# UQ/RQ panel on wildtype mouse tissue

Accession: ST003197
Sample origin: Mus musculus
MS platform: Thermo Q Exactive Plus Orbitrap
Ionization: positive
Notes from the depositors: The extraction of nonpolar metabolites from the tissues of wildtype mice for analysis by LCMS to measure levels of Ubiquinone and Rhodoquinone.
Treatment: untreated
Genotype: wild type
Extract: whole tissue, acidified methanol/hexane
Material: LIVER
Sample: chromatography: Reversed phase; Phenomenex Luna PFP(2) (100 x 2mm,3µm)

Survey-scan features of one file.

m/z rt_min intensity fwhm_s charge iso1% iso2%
906.660 8.63 2.9e4 4 - - -
757.575 8.63 2.9e4 5 - - -
857.665 8.63 2.8e4 9 - - -
929.668 8.63 2.4e4 2 - - -
890.665 8.63 2.3e4 2 - - -
949.685 8.63 2.2e4 6 - - -
645.456 8.63 2.1e4 1 - - -
953.724 8.63 1.9e4 9 - - -
901.669 8.63 1.9e4 3 - - -
928.701 8.63 1.8e4 1 - - -
926.735 8.64 1.9e4 2 - - -
797.548 8.64 1.8e4 2 - - -
831.567 8.65 2.4e4 5 - - -
945.731 8.65 2.0e4 5 - - -
683.431 8.65 1.9e4 19 - - -
967.711 8.65 1.8e4 1 - - -
899.738 8.66 3.1e4 3 - - -
844.516 8.66 2.2e4 1 - - -
787.501 8.66 1.8e4 1 - - -
787.606 8.66 2.3e4 1 - - -
645.448 8.66 2.1e4 2 1 46 -
635.461 8.66 2.0e4 5 - - -
648.466 8.66 1.8e4 2 - - -
879.649 8.67 2.8e4 1 - - -
863.657 8.67 2.6e4 8 1 47 -
903.666 8.67 2.5e4 11 - - -
844.528 8.67 2.4e4 2 - - -
812.628 8.67 2.0e4 6 - - -
657.511 8.67 2.0e4 6 - - -
775.572 8.67 1.8e4 2 - - -
889.682 8.67 4.2e4 12 - - -
857.664 8.67 2.5e4 2 1 70 -
769.569 8.67 2.1e4 4 - - -
756.548 8.68 2.0e4 1 - - -
844.515 8.68 2.1e4 3 - - -
951.704 8.69 1.8e4 2 - - -
645.455 8.69 1.7e4 2 - - -
733.558 8.69 2.0e4 9 - - -
615.584 8.70 5.1e4 1 - - -
632.643 8.70 2.2e4 6 - - -
775.577 8.70 2.0e4 34 - - -
649.447 8.70 2.0e4 9 - - -
726.456 8.70 2.2e4 14 - - -
787.496 8.70 2.0e4 18 - - -
672.534 8.70 1.8e4 14 - - -
926.712 8.70 1.8e4 1 - - -
833.590 8.70 5.4e4 93 - - -
773.572 8.70 2.2e4 1 - - -
737.545 8.70 2.2e4 2 - - -
839.653 8.70 2.1e4 1 1 69 -
797.551 8.70 1.8e4 2 - - -
871.728 8.71 2.9e4 1 1 55 -
631.477 8.71 2.2e4 14 - - -
621.434 8.71 2.7e4 10 - - -
669.421 8.71 2.4e4 14 - - -
837.605 8.72 2.0e4 1 1 53 -
928.720 8.72 1.8e4 2 - - -
879.624 8.72 3.3e4 1 - - -
841.698 8.72 2.8e4 3 - - -
671.470 8.72 2.0e4 4 - - -
649.458 8.72 2.0e4 1 - - -
812.619 8.72 1.9e4 2 - - -
615.573 8.72 5.7e4 4 - - -
820.519 8.72 2.5e4 25 - - -
645.447 8.72 2.0e4 2 - - -
811.596 8.73 3.2e4 2 - - -
857.664 8.73 2.8e4 3 - - -
629.474 8.73 2.3e4 2 - - -
774.580 8.73 2.1e4 9 - - -
880.644 8.73 1.8e4 3 - - -
737.539 8.74 1.9e4 2 - - -
899.725 8.74 2.4e4 1 - - -
890.667 8.74 2.2e4 6 - - -
942.709 8.74 2.1e4 4 - - -
770.582 8.74 1.8e4 5 - - -
914.723 8.75 4.2e4 39 - - -
925.720 8.75 4.1e4 2 - - -
889.676 8.75 3.9e4 1 - - -
887.690 8.75 3.7e4 15 - - -
916.691 8.75 3.1e4 21 - - -
879.624 8.75 2.8e4 1 - - -
757.571 8.75 2.6e4 7 - - -
951.701 8.75 2.6e4 2 - - -
857.660 8.75 2.5e4 2 - - -
781.556 8.75 2.3e4 7 - - -
839.676 8.75 1.9e4 2 1 70 -
797.567 8.75 1.8e4 3 - - -
733.562 8.75 1.8e4 2 1 75 -
941.727 8.75 3.0e4 1 - - -
841.691 8.75 2.5e4 11 - - -
951.691 8.75 1.9e4 1 - - -
812.625 8.75 1.7e4 3 - - -
635.459 8.76 1.9e4 8 - - -
739.506 8.76 2.2e4 51 - - -
752.512 8.76 2.2e4 21 1 60 -
605.419 8.76 1.8e4 11 1 38 -
889.678 8.77 4.2e4 9 - - -
879.626 8.77 3.7e4 2 - - -
645.455 8.77 2.5e4 2 - - -
673.489 8.77 2.2e4 8 - - -
820.530 8.77 2.1e4 1 - - -
950.697 8.77 1.8e4 1 - - -
797.551 8.77 1.8e4 2 - - -
671.471 8.77 2.0e4 1 - - -
757.579 8.77 1.8e4 1 - - -
844.515 8.78 2.1e4 5 - - -
781.547 8.78 2.1e4 2 - - -
737.536 8.78 2.4e4 1 - - -
890.665 8.78 2.3e4 1 - - -
638.601 8.78 2.0e4 1 - - -
941.716 8.79 3.7e4 29 1 50 -
940.738 8.79 3.3e4 17 - - -
820.527 8.79 3.1e4 16 - - -
813.618 8.79 2.6e4 4 - - -
727.453 8.79 2.1e4 39 - - -
788.628 8.79 1.8e4 3 - - -
967.715 8.79 1.7e4 6 - - -
905.656 8.79 5.8e4 144 1 56 -
936.714 8.79 5.6e4 48 - - -
786.610 8.79 4.1e4 49 - - -
887.685 8.79 3.3e4 2 - - -
927.700 8.79 3.2e4 14 1 50 -
949.690 8.79 2.7e4 8 - - -
857.667 8.79 2.7e4 6 - - -
863.663 8.79 2.5e4 2 - - -
926.713 8.79 2.4e4 6 - - -
801.596 8.79 2.4e4 6 - - -
811.591 8.79 3.4e4 14 - - -
899.730 8.79 3.0e4 2 - - -
929.665 8.79 2.6e4 7 1 55 -
773.571 8.79 1.8e4 4 - - -
880.635 8.79 1.8e4 2 - - -
688.527 8.80 1.8e4 3 - - -
671.471 8.80 2.1e4 2 - - -
887.698 8.80 3.3e4 1 - - -
841.695 8.80 2.7e4 6 - - -
879.650 8.81 2.8e4 2 - - -
837.611 8.81 2.2e4 3 - - -
773.562 8.81 1.9e4 3 - - -
839.662 8.81 2.5e4 3 - - -
657.509 8.81 2.2e4 26 - - -
737.538 8.81 1.8e4 4 - - -
677.479 8.82 2.2e4 14 - - -
781.556 8.82 2.4e4 2 - - -
615.572 8.82 5.3e4 1 - - -
899.745 8.82 2.7e4 3 - - -
844.527 8.82 2.2e4 2 - - -
887.700 8.83 3.4e4 1 - - -
890.662 8.83 2.2e4 2 - - -
945.733 8.83 1.8e4 1 - - -
750.524 8.83 1.8e4 19 - - -
769.570 8.83 1.8e4 2 - - -
610.596 8.84 3.0e4 5 - - -
929.674 8.84 2.6e4 5 - - -
949.703 8.84 2.1e4 1 - - -
926.709 8.84 1.9e4 3 - - -
842.689 8.84 1.8e4 4 - - -
837.605 8.84 2.0e4 4 - - -
928.717 8.84 1.8e4 2 - - -
887.687 8.86 3.1e4 5 - - -
799.580 8.86 2.5e4 2 1 46 -
658.513 8.86 2.4e4 46 - - -
645.446 8.86 1.9e4 2 - - -
683.429 8.86 1.8e4 6 - - -
827.604 8.86 1.8e4 4 - - -
863.651 8.86 2.1e4 2 - - -
872.739 8.86 2.0e4 2 - - -
671.464 8.86 2.0e4 3 - - -
655.490 8.86 1.9e4 40 - - -
949.695 8.86 2.4e4 2 - - -
844.528 8.86 2.0e4 1 - - -
812.627 8.86 1.9e4 3 - - -
901.695 8.86 1.8e4 2 - - -
925.700 8.87 3.8e4 2 - - -
929.664 8.87 2.7e4 4 - - -
903.668 8.87 2.2e4 1 - - -
726.456 8.87 2.1e4 22 - - -
890.662 8.87 2.1e4 1 - - -
844.516 8.87 2.2e4 1 - - -
615.573 8.88 5.5e4 3 - - -
793.568 8.88 1.8e4 6 1 68 60
899.732 8.88 2.6e4 2 - - -
813.609 8.88 2.4e4 5 - - -
619.436 8.88 2.0e4 5 - - -
879.649 8.88 2.9e4 7 - - -
671.468 8.88 2.5e4 19 - - -
649.451 8.88 2.2e4 9 - - -
812.618 8.88 2.0e4 1 - - -
947.703 8.88 2.0e4 3 - - -
944.713 8.88 2.0e4 2 - - -
942.707 8.88 1.9e4 3 - - -
928.713 8.88 1.8e4 3 - - -
781.557 8.89 2.3e4 10 - - -
844.528 8.89 2.2e4 1 - - -
903.668 8.89 2.0e4 6 - - -
924.764 8.89 3.6e4 12 - - -
887.694 8.89 3.3e4 5 - - -
813.618 8.89 2.6e4 3 - - -
890.665 8.89 2.4e4 1 - - -
773.565 8.89 2.0e4 2 - - -
